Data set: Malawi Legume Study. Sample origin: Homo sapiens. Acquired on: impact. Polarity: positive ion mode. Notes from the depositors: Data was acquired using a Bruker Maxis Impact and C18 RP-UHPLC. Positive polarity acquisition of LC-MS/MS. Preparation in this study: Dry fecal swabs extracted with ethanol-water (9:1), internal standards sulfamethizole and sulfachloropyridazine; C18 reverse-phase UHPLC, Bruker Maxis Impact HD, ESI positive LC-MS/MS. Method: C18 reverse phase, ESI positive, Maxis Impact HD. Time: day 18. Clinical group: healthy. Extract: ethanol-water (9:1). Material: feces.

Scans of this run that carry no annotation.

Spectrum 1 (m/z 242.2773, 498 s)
INTENSE (over 50%): 136.049 182.904 240.154.

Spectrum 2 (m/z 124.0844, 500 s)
INTENSE (over 50%): 124.087. FAINT (up to 15%): 107.059 115.958 116.971.

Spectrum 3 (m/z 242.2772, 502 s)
INTENSE (over 50%): 146.113 209.070 157.983 184.888 238.912.

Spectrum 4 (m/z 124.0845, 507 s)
INTENSE (over 50%): 124.087. FAINT (up to 15%): 115.965 83.059 107.055 84.056 116.968.

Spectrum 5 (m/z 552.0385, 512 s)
INTENSE (over 50%): 552.040 80.947. MODERATE (15 to 50%): 184.888 95.085 233.173 299.354 298.346 296.270 385.733 417.742.

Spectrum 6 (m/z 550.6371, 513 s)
INTENSE (over 50%): 298.346 282.282 487.871 296.250 313.300 548.504. MODERATE (15 to 50%): 188.918 381.067 190.901 446.703.

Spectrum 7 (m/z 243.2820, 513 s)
INTENSE (over 50%): 184.887 147.093 85.102 99.115 121.064 228.893 179.164.

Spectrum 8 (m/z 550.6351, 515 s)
INTENSE (over 50%): 550.631. MODERATE (15 to 50%): 298.343. FAINT (up to 15%): 184.897 299.358 101.075 113.132 255.232 286.782 340.783 173.134.

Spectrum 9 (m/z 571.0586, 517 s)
INTENSE (over 50%): 571.057. MODERATE (15 to 50%): 145.101. FAINT (up to 15%): 401.143 284.262 159.122 569.438 229.204 284.818 133.101 279.161.

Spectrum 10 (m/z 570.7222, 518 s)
INTENSE (over 50%): 570.721. MODERATE (15 to 50%): 80.946 527.159 568.386. FAINT (up to 15%): 221.138 568.580 336.920 200.949 184.895 321.249.

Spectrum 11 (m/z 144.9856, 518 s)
INTENSE (over 50%): 121.965. MODERATE (15 to 50%): 144.982 131.959. FAINT (up to 15%): 123.961 86.059 85.039 118.966.

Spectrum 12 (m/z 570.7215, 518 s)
INTENSE (over 50%): 570.716. MODERATE (15 to 50%): 568.568 184.888. FAINT (up to 15%): 566.077 300.786 307.111 81.029 467.310 568.342 568.401.
